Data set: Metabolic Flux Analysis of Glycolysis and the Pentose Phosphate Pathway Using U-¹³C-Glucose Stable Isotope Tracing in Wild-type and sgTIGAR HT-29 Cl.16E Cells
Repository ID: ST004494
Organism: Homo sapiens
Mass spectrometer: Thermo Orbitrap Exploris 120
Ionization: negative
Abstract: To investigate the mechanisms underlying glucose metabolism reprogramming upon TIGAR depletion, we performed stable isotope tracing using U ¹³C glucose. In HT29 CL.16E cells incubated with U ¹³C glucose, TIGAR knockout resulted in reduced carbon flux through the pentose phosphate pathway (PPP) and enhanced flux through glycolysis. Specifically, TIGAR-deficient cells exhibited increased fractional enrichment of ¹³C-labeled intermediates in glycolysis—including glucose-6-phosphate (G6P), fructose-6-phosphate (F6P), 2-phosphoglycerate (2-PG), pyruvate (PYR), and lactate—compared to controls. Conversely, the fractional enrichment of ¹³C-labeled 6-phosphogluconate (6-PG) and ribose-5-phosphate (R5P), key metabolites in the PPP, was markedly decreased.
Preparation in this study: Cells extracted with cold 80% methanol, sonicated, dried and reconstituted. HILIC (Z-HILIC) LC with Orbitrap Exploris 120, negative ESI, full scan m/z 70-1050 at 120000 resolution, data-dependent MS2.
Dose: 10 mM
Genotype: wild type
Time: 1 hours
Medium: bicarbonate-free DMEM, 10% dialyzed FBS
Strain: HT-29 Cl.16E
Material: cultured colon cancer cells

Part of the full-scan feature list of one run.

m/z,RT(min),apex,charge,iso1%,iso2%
205.160,0.35,8.9e5,-,-,-
434.266,0.35,7.8e5,1,28,-
848.535,0.35,7.7e5,1,53,14
656.947,0.35,7.5e5,1,11,-
555.286,0.35,5.4e5,-,-,-
359.165,0.35,4.8e5,1,35,-
860.535,0.35,4.6e5,1,59,-
417.322,0.35,3.3e5,1,36,-
410.222,0.35,3.0e5,-,-,-
447.120,0.35,2.0e5,-,-,-
518.967,0.35,1.8e5,-,-,-
250.145,0.36,1.3e6,-,-,-
321.207,0.36,1.2e6,-,-,-
418.973,0.36,5.2e5,-,-,-
201.025,0.36,4.6e5,-,-,-
367.231,0.36,4.4e5,-,-,-
865.502,0.36,4.2e5,1,72,-
550.282,0.36,3.9e5,-,-,-
130.087,0.36,2.9e5,-,-,-
389.291,0.36,2.9e5,-,-,-
219.175,0.36,2.3e5,-,-,-
313.078,0.36,2.1e5,-,-,-
899.346,0.36,1.5e6,1,49,65
819.518,0.36,1.5e6,1,51,19
337.311,0.36,8.9e5,-,-,-
233.155,0.36,7.3e5,-,-,-
507.288,0.36,7.1e5,1,35,-
658.516,0.36,7.1e5,1,63,-
791.487,0.36,7.1e5,-,-,-
447.271,0.36,5.5e5,-,-,-
911.346,0.36,4.3e5,-,-,-
373.045,0.36,4.1e5,-,-,-
126.905,0.36,3.9e5,-,-,-
547.307,0.36,3.5e5,-,-,-
913.344,0.36,3.0e5,-,-,-
475.262,0.36,2.6e5,-,-,-
367.358,0.36,2.2e5,-,-,-
479.284,0.37,1.7e6,1,31,-
116.929,0.37,1.3e6,-,-,-
492.046,0.37,1.1e6,1,27,-
309.280,0.37,9.9e5,-,-,-
713.321,0.37,9.7e5,-,-,-
473.059,0.37,9.1e5,-,-,-
211.134,0.37,9.0e5,-,-,-
368.242,0.37,7.8e5,-,-,-
773.534,0.37,7.6e5,-,-,-
424.178,0.37,5.5e5,-,-,-
589.518,0.37,4.9e5,-,-,-
73.030,0.37,3.7e5,-,-,-
891.367,0.37,3.5e5,-,-,-
402.135,0.37,2.5e5,-,-,-
293.180,0.37,1.9e6,1,24,-
765.263,0.37,1.4e6,1,39,73
490.962,0.37,1.2e6,-,-,-
729.296,0.37,1.1e6,-,-,-
224.028,0.37,1.1e6,-,-,-
407.187,0.37,9.2e5,-,-,-
465.290,0.37,8.9e5,-,-,-
410.162,0.37,8.8e5,-,-,-
221.155,0.37,8.3e5,-,-,-
487.052,0.37,6.7e5,-,-,-
385.236,0.37,6.3e5,-,-,-
134.895,0.37,6.2e5,-,-,-
328.183,0.37,5.8e5,-,-,-
368.977,0.37,5.7e5,-,-,-
297.047,0.37,5.3e5,-,-,-
421.203,0.37,5.1e5,-,-,-
381.241,0.37,4.3e5,-,-,-
353.306,0.37,3.7e5,-,-,-
477.028,0.37,3.7e5,-,-,-
587.502,0.37,3.4e5,-,-,-
685.289,0.38,1.7e6,1,54,-
751.248,0.38,1.7e6,1,60,82
347.204,0.38,1.3e6,-,-,-
745.502,0.38,1.1e6,-,-,-
309.174,0.38,1.1e6,-,-,-
289.087,0.38,1.0e6,-,-,-
328.236,0.38,9.7e5,-,-,-
630.485,0.38,9.0e5,-,-,-
753.296,0.38,8.3e5,-,-,-
561.486,0.38,7.9e5,1,58,-
425.056,0.38,7.8e5,-,-,-
472.056,0.38,7.6e5,-,-,-
78.815,0.38,5.6e5,-,-,-
154.991,0.38,5.4e5,-,-,-
731.293,0.38,5.0e5,-,-,-
318.980,0.38,5.0e5,-,-,-
427.053,0.38,4.8e5,-,-,-
285.054,0.38,4.3e5,-,-,-
381.232,0.38,4.2e5,-,-,-
307.264,0.38,3.9e5,-,-,-
240.059,0.38,3.2e5,-,-,-
79.037,0.38,3.1e5,-,-,-
120.032,0.38,2.5e5,-,-,-
793.501,0.38,2.4e5,-,-,-
737.232,0.38,1.6e6,1,37,80
533.455,0.38,1.1e6,-,-,-
864.576,0.38,9.0e5,1,51,-
75.700,0.38,8.3e5,-,-,-
348.207,0.38,7.7e5,-,-,-
353.200,0.38,6.4e5,-,-,-
559.471,0.38,6.3e5,-,-,-
727.281,0.38,5.3e5,-,-,-
397.226,0.38,4.5e5,-,-,-
711.307,0.38,4.4e5,-,-,-
298.130,0.38,4.3e5,-,-,-
393.172,0.38,3.8e5,-,-,-
774.537,0.38,3.7e5,-,-,-
338.124,0.38,2.9e5,-,-,-
719.485,0.38,2.9e5,-,-,-
155.027,0.39,1.9e6,-,-,-
846.613,0.39,1.0e6,1,36,-
705.297,0.39,6.7e5,1,57,53
340.210,0.39,6.3e5,-,-,-
298.072,0.39,6.2e5,-,-,-
366.226,0.39,5.3e5,-,-,-
295.264,0.39,5.0e5,-,-,-
669.437,0.39,4.6e5,-,-,-
75.922,0.39,4.5e5,-,-,-
284.261,0.39,4.2e5,-,-,-
606.999,0.39,4.1e5,-,-,-
847.582,0.39,3.6e5,-,-,-
842.592,0.39,1.4e6,1,59,-
679.281,0.39,1.3e6,1,31,58
184.984,0.39,1.1e6,-,-,-
838.561,0.39,9.1e5,-,-,-
268.236,0.39,8.7e5,-,-,-
157.024,0.39,7.9e5,-,-,-
353.210,0.39,7.9e5,-,-,-
200.012,0.39,7.4e5,-,-,-
819.551,0.39,7.2e5,-,-,-
1012.794,0.39,6.2e5,-,-,-
850.596,0.39,5.7e5,-,-,-
890.591,0.39,5.6e5,-,-,-
667.281,0.39,5.0e5,-,-,-
193.087,0.39,4.8e5,-,-,-
187.098,0.39,4.1e5,-,-,-
346.207,0.39,4.0e5,-,-,-
607.009,0.39,3.9e5,-,-,-
800.582,0.39,3.0e5,-,-,-
776.581,0.40,1.7e6,-,-,-
201.071,0.40,1.3e6,-,-,-
830.592,0.40,1.2e6,1,43,-
158.061,0.40,1.0e6,-,-,-
866.591,0.40,8.6e5,1,43,-
804.612,0.40,8.5e5,-,-,-
277.217,0.40,8.0e5,-,-,-
171.103,0.40,7.5e5,-,-,-
277.144,0.40,6.6e5,-,-,-
358.153,0.40,5.2e5,-,-,-
300.088,0.40,5.2e5,-,-,-
824.581,0.40,4.5e5,-,-,-
821.566,0.40,4.2e5,-,-,-
341.270,0.40,4.1e5,-,-,-
277.181,0.40,3.9e5,-,-,-
284.263,0.40,3.5e5,-,-,-
335.221,0.40,8.0e5,-,-,-
238.072,0.40,6.6e5,-,-,-
381.134,0.40,6.1e5,-,-,-
313.275,0.40,5.5e5,-,-,-
419.239,0.40,5.2e5,-,-,-
87.841,0.40,5.1e5,-,-,-
239.202,0.40,5.1e5,-,-,-
372.276,0.40,3.0e5,-,-,-
356.263,0.40,1.6e6,-,-,-
748.528,0.40,1.3e6,-,-,-
802.597,0.40,1.2e6,1,49,-
802.560,0.40,9.3e5,-,-,-
370.279,0.40,7.2e5,-,-,-
653.265,0.40,7.1e5,-,-,-
772.530,0.40,5.6e5,-,-,-
323.220,0.40,4.4e5,-,-,-
218.986,0.40,2.8e5,-,-,-
93.846,0.40,2.5e5,-,-,-
90.955,0.40,2.1e5,-,-,-
165.041,0.41,1.6e6,-,-,-
840.576,0.41,1.2e6,1,39,-
354.247,0.41,1.1e6,-,-,-
777.584,0.41,8.4e5,-,-,-
112.986,0.41,6.7e5,-,-,-
149.010,0.41,6.4e5,-,-,-
90.731,0.41,6.2e5,-,-,-
771.529,0.41,4.6e5,-,-,-
827.593,0.41,4.1e5,-,-,-
321.220,0.41,3.9e5,-,-,-
801.577,0.41,3.9e5,-,-,-
805.616,0.41,3.7e5,-,-,-
257.139,0.41,3.0e5,-,-,-
786.529,0.41,2.9e5,-,-,-
87.952,0.41,2.6e5,-,-,-
775.549,0.41,2.6e5,-,-,-
606.992,0.41,2.3e5,-,-,-
720.498,0.41,1.9e6,1,48,-
776.545,0.41,1.4e6,1,37,22
722.513,0.41,1.0e6,1,62,-
814.560,0.41,1.0e6,1,61,-
342.247,0.41,9.4e5,-,-,-
87.841,0.41,6.3e5,-,-,-
742.539,0.41,6.0e5,-,-,-
262.976,0.41,5.4e5,-,-,-
556.268,0.41,5.4e5,-,-,-
716.523,0.41,4.8e5,-,-,-
750.528,0.41,4.6e5,-,-,-
309.153,0.41,4.2e5,-,-,-
251.202,0.41,4.0e5,-,-,-
201.025,0.41,4.0e5,-,-,-
90.843,0.41,3.2e5,-,-,-
734.497,0.41,3.0e5,-,-,-
87.617,0.41,3.0e5,-,-,-
870.548,0.41,2.7e5,-,-,-
749.553,0.41,2.7e5,-,-,-
84.726,0.41,2.5e5,-,-,-
750.564,0.41,2.1e5,-,-,-
767.519,0.41,1.9e5,-,-,-
764.545,0.42,1.7e6,1,37,-
295.228,0.42,9.2e5,1,25,-
299.026,0.42,7.2e5,-,-,-
793.535,0.42,6.1e5,1,49,-
309.205,0.42,5.7e5,-,-,-
803.564,0.42,4.7e5,-,-,-
580.268,0.42,4.1e5,-,-,-
554.252,0.42,4.0e5,-,-,-
283.228,0.42,3.3e5,-,-,-
740.524,0.42,3.0e5,-,-,-
351.215,0.42,2.9e5,-,-,-
582.283,0.42,2.8e5,-,-,-
283.137,0.42,2.6e5,-,-,-
343.228,0.42,2.6e5,-,-,-
321.243,0.42,2.5e5,-,-,-
433.332,0.42,2.3e5,-,-,-
283.110,0.42,2.0e5,-,-,-
765.504,0.42,1.9e5,-,-,-
239.129,0.42,1.5e6,-,-,-
773.546,0.42,1.2e6,1,64,-
804.577,0.42,1.2e6,1,54,-
736.513,0.42,1.2e6,1,42,-
799.560,0.42,1.0e6,-,-,-
349.144,0.42,7.9e5,-,-,-
357.266,0.42,4.9e5,-,-,-
149.061,0.42,4.8e5,-,-,-
745.514,0.42,4.5e5,-,-,-
534.283,0.42,4.2e5,-,-,-
872.563,0.42,4.0e5,1,62,-
144.046,0.43,1.2e6,-,-,-
135.045,0.43,1.1e6,-,-,-
714.508,0.43,9.1e5,1,49,-
248.973,0.43,8.0e5,-,-,-
774.566,0.43,6.0e5,-,-,-
197.020,0.43,4.6e5,-,-,-
293.212,0.43,4.1e5,-,-,-
763.511,0.43,3.5e5,-,-,-
413.209,0.43,2.9e5,-,-,-
445.187,0.43,1.9e5,-,-,-
241.087,0.43,1.8e5,-,-,-
151.040,0.43,7.3e5,-,-,-
207.139,0.43,4.6e5,-,-,-
343.250,0.43,2.7e5,-,-,-
121.029,0.44,1.5e6,-,-,-
168.989,0.44,9.6e5,-,-,-
686.477,0.44,4.0e5,-,-,-
736.493,0.44,3.6e5,-,-,-
362.291,0.44,3.3e5,-,-,-
223.134,0.44,3.1e5,-,-,-
388.270,0.44,2.7e5,-,-,-
351.124,0.44,1.9e5,-,-,-
826.597,0.44,1.9e5,-,-,-
168.030,0.44,1.8e5,-,-,-
761.516,0.44,1.8e5,-,-,-
734.461,0.44,1.2e6,1,47,-
224.056,0.44,1.2e6,-,-,-
146.966,0.44,6.7e5,-,-,-
285.244,0.44,5.3e5,1,17,-
255.197,0.44,4.5e5,1,21,-
281.173,0.44,3.9e5,-,-,-
195.066,0.44,3.5e5,-,-,-
273.171,0.44,3.4e5,-,-,-
287.150,0.44,2.0e5,-,-,-
641.091,0.44,2.0e5,-,-,-
822.566,0.44,1.8e5,-,-,-
343.285,0.44,1.8e5,-,-,-
708.446,0.45,1.7e6,1,41,11
311.223,0.45,8.8e5,1,26,-
706.430,0.45,8.8e5,1,39,-
680.414,0.45,6.3e5,1,39,-
94.005,0.45,5.3e5,-,-,-
285.134,0.45,4.2e5,-,-,-
267.197,0.45,2.7e5,-,-,-
273.134,0.45,2.2e5,-,-,-
263.165,0.45,2.2e5,-,-,-
792.532,0.45,2.2e5,-,-,-
900.594,0.45,2.1e5,-,-,-
410.235,0.45,2.0e5,-,-,-
325.158,0.45,1.9e5,-,-,-
197.155,0.45,1.1e6,1,17,-
225.072,0.45,5.5e5,-,-,-
314.103,0.45,2.8e5,-,-,-
586.944,0.45,2.1e5,-,-,-
287.143,0.45,1.8e5,-,-,-
328.119,0.45,4.2e5,-,-,-
694.466,0.45,3.3e5,-,-,-
224.166,0.45,2.6e5,-,-,-
249.150,0.46,6.4e5,1,22,-
241.181,0.46,4.4e5,-,-,-
167.061,0.46,4.1e5,-,-,-
354.109,0.46,2.8e5,-,-,-
313.181,0.46,2.6e5,-,-,-
351.134,0.46,2.1e5,-,-,-
632.393,0.46,1.9e5,-,-,-
84.991,0.46,3.6e5,-,-,-
243.160,0.46,2.6e5,-,-,-
250.145,0.46,2.4e5,-,-,-
245.139,0.46,1.9e5,-,-,-
277.145,0.47,8.5e5,1,24,11
230.997,0.47,8.4e5,-,-,-
183.005,0.47,1.9e6,-,-,-
251.165,0.47,1.0e6,1,17,-
313.238,0.47,6.9e5,1,19,-
182.009,0.47,5.5e5,-,-,-
183.139,0.47,4.4e5,-,-,-
630.341,0.47,4.1e5,-,-,-
283.134,0.47,3.9e5,-,-,-
257.212,0.47,2.2e5,-,-,-
241.073,0.48,1.7e6,1,13,-
761.582,0.48,6.2e5,1,54,18
606.341,0.48,4.7e5,1,37,-
253.123,0.48,4.7e5,1,20,-
591.341,0.48,2.7e5,-,-,-
315.197,0.48,2.5e5,-,-,-
656.357,0.48,2.2e5,1,43,-
274.125,0.48,1.9e5,-,-,-
690.360,0.48,1.8e5,-,-,-
371.059,0.48,1.8e5,-,-,-
93.009,0.48,9.8e5,-,-,-
227.165,0.48,4.2e5,-,-,-
654.341,0.48,3.3e5,-,-,-
547.262,0.48,2.5e5,-,-,-
469.365,0.48,1.8e5,-,-,-
162.982,0.49,1.1e6,-,-,-
759.566,0.49,5.0e5,1,51,-
611.331,0.49,1.9e5,1,58,-
215.002,0.49,1.6e6,1,9,-
221.155,0.49,1.6e6,1,14,-
295.134,0.49,1.1e6,1,20,-
378.153,0.49,4.6e5,-,-,-
135.045,0.49,3.7e5,-,-,-
534.320,0.49,3.0e5,-,-,-
255.124,0.49,2.4e5,-,-,-
594.341,0.49,2.4e5,-,-,-
632.357,0.49,2.0e5,-,-,-
273.127,0.49,1.6e6,2,31,-
582.342,0.49,1.3e6,1,31,-
283.192,0.49,7.2e5,1,19,-
309.171,0.49,5.0e5,-,-,-
169.123,0.49,4.8e5,-,-,-
375.179,0.49,3.0e5,-,-,-
220.147,0.49,2.8e5,-,-,-
628.326,0.49,2.6e5,-,-,-
733.550,0.49,2.5e5,1,50,-
631.345,0.49,1.8e5,-,-,-
239.126,0.50,1.3e6,1,12,-
243.197,0.50,3.6e5,-,-,-
98.949,0.50,2.0e5,-,-,-
225.008,0.50,5.2e5,-,-,-
213.150,0.51,5.7e5,1,13,-
237.186,0.51,5.6e5,1,19,-
315.254,0.51,4.7e5,1,22,-
414.213,0.51,4.5e5,1,35,-
554.309,0.51,7.8e5,1,26,-
159.056,0.51,4.7e5,-,-,-
281.176,0.51,4.3e5,-,-,-
281.118,0.51,3.8e5,1,22,-
373.104,0.51,3.3e5,-,-,-
167.020,0.52,2.2e5,-,-,-
159.056,0.52,1.3e6,-,-,-
145.041,0.52,3.4e5,-,-,-
229.181,0.52,2.4e5,-,-,-
482.295,0.52,2.3e5,1,43,-
121.041,0.53,4.0e5,-,-,-
72.993,0.53,3.6e5,-,-,-
225.150,0.53,3.5e5,-,-,-
93.046,0.53,2.7e5,-,-,-
613.251,0.53,2.6e5,-,-,-
634.276,0.53,2.4e5,1,41,-
107.050,0.53,2.0e5,-,-,-
637.251,0.53,1.8e5,-,-,-
269.139,0.53,1.7e6,1,16,-
530.289,0.53,1.1e6,1,32,-
270.207,0.53,7.1e5,1,20,-
285.207,0.53,6.7e5,1,17,-
289.166,0.53,4.6e5,-,-,-
203.002,0.53,4.3e5,-,-,-
225.111,0.53,3.2e5,-,-,-
193.090,0.53,2.7e5,-,-,-
886.553,0.53,2.0e5,-,-,-
134.895,0.54,5.4e5,-,-,-
85.004,0.54,5.2e5,-,-,-
297.113,0.54,5.1e5,-,-,-
359.088,0.54,3.7e5,-,-,-
129.056,0.54,3.2e5,-,-,-
226.018,0.54,3.1e5,-,-,-
